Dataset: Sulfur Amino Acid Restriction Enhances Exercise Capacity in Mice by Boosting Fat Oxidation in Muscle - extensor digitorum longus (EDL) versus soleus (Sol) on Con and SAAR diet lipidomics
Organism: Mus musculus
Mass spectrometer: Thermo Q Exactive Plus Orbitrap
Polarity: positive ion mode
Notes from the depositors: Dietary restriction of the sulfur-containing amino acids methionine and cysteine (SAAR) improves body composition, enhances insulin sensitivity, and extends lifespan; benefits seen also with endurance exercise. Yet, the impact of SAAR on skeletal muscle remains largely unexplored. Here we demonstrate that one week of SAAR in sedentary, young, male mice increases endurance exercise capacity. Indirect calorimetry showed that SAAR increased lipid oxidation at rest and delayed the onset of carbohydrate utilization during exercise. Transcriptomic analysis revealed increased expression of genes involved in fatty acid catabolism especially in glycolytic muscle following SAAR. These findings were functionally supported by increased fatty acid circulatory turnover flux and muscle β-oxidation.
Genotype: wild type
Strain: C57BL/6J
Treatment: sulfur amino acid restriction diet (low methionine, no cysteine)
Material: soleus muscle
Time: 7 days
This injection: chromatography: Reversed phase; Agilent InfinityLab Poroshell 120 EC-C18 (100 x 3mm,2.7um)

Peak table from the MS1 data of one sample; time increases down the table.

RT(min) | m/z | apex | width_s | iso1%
14.41 | 783.067 | 4.6e5 | 10 | -
14.41 | 771.574 | 3.3e5 | 8 | 109
14.41 | 759.920 | 2.9e5 | 8 | 53
14.41 | 846.598 | 2.4e5 | 13 | -
14.41 | 633.617 | 2.2e5 | 14 | -
14.41 | 864.568 | 2.0e5 | 10 | -
14.43 | 816.588 | 1.6e6 | 10 | 47
14.43 | 768.588 | 1.6e6 | 11 | 50
14.43 | 561.560 | 4.6e5 | 13 | 43
14.43 | 650.644 | 4.3e5 | 17 | 55
14.43 | 692.521 | 3.0e5 | 8 | -
14.43 | 867.543 | 2.4e5 | 11 | 58
14.43 | 691.597 | 2.2e5 | 13 | -
14.45 | 801.726 | 1.6e6 | 36 | -
14.45 | 785.731 | 8.4e5 | 38 | -
14.45 | 618.545 | 4.3e5 | 10 | 56
14.45 | 564.498 | 3.0e5 | 7 | -
14.45 | 823.603 | 2.8e5 | 14 | -
14.45 | 413.377 | 2.7e5 | 20 | -
14.45 | 798.599 | 2.5e5 | 18 | 65
14.45 | 720.722 | 2.1e5 | 15 | 65
14.45 | 648.498 | 1.9e5 | 20 | -
14.48 | 552.404 | 9.9e5 | 10 | 38
14.48 | 816.552 | 7.3e5 | 11 | 49
14.48 | 607.390 | 6.7e5 | 13 | 44
14.48 | 555.889 | 4.6e5 | 101 | -
14.48 | 541.422 | 4.5e5 | 11 | 49
14.48 | 800.519 | 3.4e5 | 10 | -
14.48 | 767.675 | 3.1e5 | 32 | -
14.48 | 592.529 | 2.5e5 | 7 | -
14.48 | 526.388 | 2.2e5 | 11 | -
14.48 | 791.705 | 2.0e5 | 43 | -
14.48 | 783.635 | 1.8e5 | 7 | -
14.48 | 770.711 | 1.7e5 | 39 | -
14.50 | 563.575 | 1.5e6 | 10 | 39
14.50 | 650.680 | 4.8e5 | 10 | 40
14.50 | 606.545 | 4.0e5 | 10 | 33
14.50 | 444.419 | 3.8e5 | 10 | -
14.50 | 694.495 | 3.6e5 | 11 | 53
14.50 | 425.376 | 3.1e5 | 46 | -
14.50 | 585.557 | 2.7e5 | 10 | -
14.50 | 512.300 | 2.5e5 | 47 | -
14.50 | 713.392 | 2.4e5 | 8 | -
14.50 | 750.557 | 2.1e5 | 34 | -
14.50 | 662.680 | 1.9e5 | 8 | -
14.50 | 657.993 | 1.8e5 | 46 | -
14.52 | 478.388 | 9.8e5 | 13 | 39
14.52 | 818.605 | 8.7e5 | 11 | 58
14.52 | 404.315 | 7.1e5 | 8 | 23
14.52 | 792.490 | 5.1e5 | 10 | 44
14.52 | 745.621 | 5.0e5 | 11 | 57
14.52 | 598.939 | 4.3e5 | 102 | -
14.52 | 595.940 | 3.9e5 | 99 | -
14.52 | 835.727 | 3.3e5 | 7 | 62
14.52 | 458.362 | 2.7e5 | 10 | -
14.52 | 435.393 | 2.5e5 | 7 | -
14.52 | 730.537 | 2.4e5 | 7 | -
14.52 | 754.537 | 2.4e5 | 10 | 53
14.52 | 310.310 | 2.4e5 | 43 | -
14.52 | 786.483 | 2.2e5 | 8 | -
14.52 | 427.392 | 2.2e5 | 11 | -
14.52 | 477.441 | 2.1e5 | 7 | -
14.52 | 385.345 | 2.1e5 | 7 | -
14.52 | 639.509 | 1.9e5 | 6 | -
14.52 | 636.665 | 1.9e5 | 7 | -
14.55 | 463.425 | 1.3e6 | 8 | 35
14.55 | 743.676 | 1.1e6 | 43 | 39
14.55 | 491.456 | 1.1e6 | 8 | 35
14.55 | 658.596 | 1.0e6 | 106 | -
14.55 | 396.383 | 1.0e6 | 8 | 26
14.55 | 360.323 | 9.7e5 | 14 | 22
14.55 | 535.883 | 6.0e5 | 49 | 18
14.55 | 279.158 | 5.8e5 | 17 | -
14.55 | 739.702 | 5.2e5 | 11 | 44
14.55 | 846.728 | 4.5e5 | 14 | 55
14.55 | 679.574 | 4.5e5 | 10 | 40
14.55 | 436.341 | 4.1e5 | 22 | 29
14.55 | 618.511 | 3.6e5 | 15 | 38
14.55 | 265.252 | 3.6e5 | 25 | -
14.55 | 552.571 | 3.5e5 | 11 | -
14.55 | 423.213 | 3.4e5 | 11 | -
14.55 | 697.364 | 3.1e5 | 14 | -
14.55 | 423.361 | 3.0e5 | 47 | -
14.55 | 366.372 | 2.9e5 | 32 | -
14.55 | 735.636 | 2.7e5 | 10 | -
14.55 | 680.479 | 2.7e5 | 17 | -
14.55 | 321.314 | 2.6e5 | 46 | -
14.55 | 659.763 | 2.3e5 | 6 | -
14.55 | 316.320 | 2.2e5 | 36 | -
14.55 | 283.262 | 2.1e5 | 102 | -
14.55 | 764.573 | 2.1e5 | 10 | -
14.55 | 830.733 | 2.0e5 | 17 | 56
14.55 | 705.589 | 2.0e5 | 6 | -
14.55 | 492.404 | 2.0e5 | 15 | -
14.55 | 832.712 | 2.0e5 | 17 | 70
14.55 | 419.315 | 2.0e5 | 14 | -
14.55 | 487.450 | 1.8e5 | 18 | -
14.55 | 755.701 | 1.8e5 | 10 | -
14.57 | 358.200 | 1.7e6 | 46 | 23
14.57 | 700.526 | 1.5e6 | 8 | 37
14.57 | 490.388 | 1.2e6 | 11 | 26
14.57 | 698.263 | 1.1e6 | 10 | 26
14.57 | 553.389 | 9.2e5 | 11 | 36
14.57 | 746.509 | 9.0e5 | 7 | 41
14.57 | 288.289 | 7.0e5 | 36 | 18
14.57 | 613.270 | 4.6e5 | 46 | 32
14.57 | 610.503 | 4.4e5 | 8 | 38
14.57 | 759.412 | 3.9e5 | 8 | 36
14.57 | 705.364 | 3.8e5 | 10 | -
14.57 | 664.456 | 3.7e5 | 14 | -
14.57 | 739.594 | 3.7e5 | 13 | 48
14.57 | 501.429 | 3.4e5 | 7 | -
14.57 | 780.754 | 3.2e5 | 33 | -
14.57 | 725.396 | 3.1e5 | 14 | -
14.57 | 860.743 | 2.9e5 | 36 | 59
14.57 | 739.574 | 2.8e5 | 15 | 47
14.57 | 781.757 | 2.8e5 | 13 | -
14.57 | 483.271 | 2.6e5 | 14 | -
14.57 | 770.605 | 2.5e5 | 17 | -
14.57 | 748.682 | 2.4e5 | 45 | -
14.57 | 655.318 | 2.4e5 | 10 | -
14.57 | 544.457 | 2.3e5 | 8 | -
14.57 | 705.635 | 2.2e5 | 10 | -
14.57 | 816.717 | 2.2e5 | 33 | 60
14.57 | 519.488 | 2.1e5 | 7 | -
14.57 | 336.325 | 2.1e5 | 14 | -
14.57 | 732.660 | 2.0e5 | 28 | -
14.57 | 764.759 | 1.8e5 | 40 | -
14.57 | 753.427 | 1.8e5 | 14 | -
14.57 | 708.685 | 1.8e5 | 14 | -
14.57 | 684.659 | 1.7e5 | 52 | -
14.59 | 258.278 | 5.0e5 | 20 | -
14.59 | 464.372 | 5.0e5 | 13 | 37
14.59 | 566.586 | 2.4e5 | 13 | -
14.59 | 756.326 | 2.2e5 | 14 | -
14.59 | 503.409 | 1.8e5 | 7 | -
14.59 | 722.506 | 1.7e5 | 10 | -
14.62 | 413.265 | 1.7e6 | 14 | 24
14.62 | 748.583 | 6.1e5 | 10 | 51
14.62 | 468.477 | 3.3e5 | 14 | 29
14.62 | 740.519 | 2.9e5 | 7 | 50
14.62 | 560.500 | 2.2e5 | 7 | -
14.62 | 804.551 | 1.9e5 | 10 | -
14.62 | 325.309 | 1.9e5 | 99 | -
14.62 | 536.612 | 1.8e5 | 7 | -
14.62 | 568.492 | 1.7e5 | 6 | -
14.62 | 941.558 | 1.7e5 | 8 | -
14.64 | 538.518 | 7.4e5 | 10 | 44
14.64 | 451.450 | 6.9e5 | 15 | 36
14.64 | 857.082 | 5.2e5 | 8 | -
14.64 | 520.508 | 4.8e5 | 10 | 47
14.64 | 411.361 | 4.8e5 | 10 | 26
14.64 | 619.917 | 2.1e5 | 15 | -
14.64 | 395.387 | 1.9e5 | 15 | -
14.66 | 718.573 | 1.6e6 | 10 | 38
14.66 | 845.588 | 5.6e5 | 10 | 115
14.66 | 796.524 | 5.0e5 | 14 | 55
14.66 | 822.094 | 3.3e5 | 10 | -
14.66 | 938.585 | 2.1e5 | 10 | -
14.66 | 967.711 | 1.9e5 | 7 | -
14.66 | 839.611 | 1.8e5 | 8 | -
14.69 | 872.555 | 7.9e5 | 11 | 50
14.69 | 892.652 | 5.2e5 | 13 | 73
14.69 | 836.371 | 3.2e5 | 8 | -
14.69 | 804.589 | 3.2e5 | 17 | 51
14.69 | 844.651 | 1.9e5 | 11 | 47
14.71 | 824.557 | 2.0e5 | 10 | -
14.71 | 383.330 | 1.9e5 | 13 | -
14.73 | 833.825 | 4.6e5 | 11 | 65
14.73 | 835.362 | 3.7e5 | 10 | -
14.73 | 586.437 | 2.3e5 | 7 | -
14.73 | 834.095 | 2.1e5 | 8 | -
14.73 | 549.450 | 2.0e5 | 11 | -
14.76 | 720.589 | 1.4e6 | 13 | 46
14.76 | 726.542 | 5.8e5 | 11 | 42
14.76 | 814.611 | 2.4e5 | 8 | -
14.76 | 833.084 | 2.1e5 | 8 | -
14.76 | 809.651 | 2.1e5 | 18 | -
14.78 | 647.458 | 6.8e5 | 8 | 38
14.78 | 772.525 | 3.9e5 | 10 | 54
14.78 | 882.596 | 1.7e5 | 10 | 61
14.80 | 426.336 | 7.0e5 | 10 | 32
14.80 | 445.367 | 3.8e5 | 10 | 41
14.83 | 860.579 | 7.3e5 | 10 | 52
14.83 | 752.559 | 6.2e5 | 7 | 54
14.83 | 679.374 | 2.8e5 | 15 | 36
14.83 | 842.567 | 2.5e5 | 8 | 61
14.85 | 556.493 | 9.9e5 | 13 | 34
14.85 | 606.508 | 5.7e5 | 13 | 43
14.85 | 465.466 | 5.5e5 | 17 | 32
14.85 | 820.584 | 4.5e5 | 11 | -
14.85 | 741.686 | 2.5e5 | 10 | 50
14.87 | 495.404 | 1.3e6 | 8 | 30
14.87 | 744.588 | 9.8e5 | 14 | 43
14.87 | 879.657 | 3.3e5 | 11 | -
14.87 | 793.267 | 2.9e5 | 13 | -
14.87 | 253.143 | 2.7e5 | 7 | -
14.87 | 482.492 | 2.3e5 | 29 | -
14.89 | 651.534 | 1.1e6 | 11 | 50
14.89 | 581.605 | 1.9e5 | 14 | -
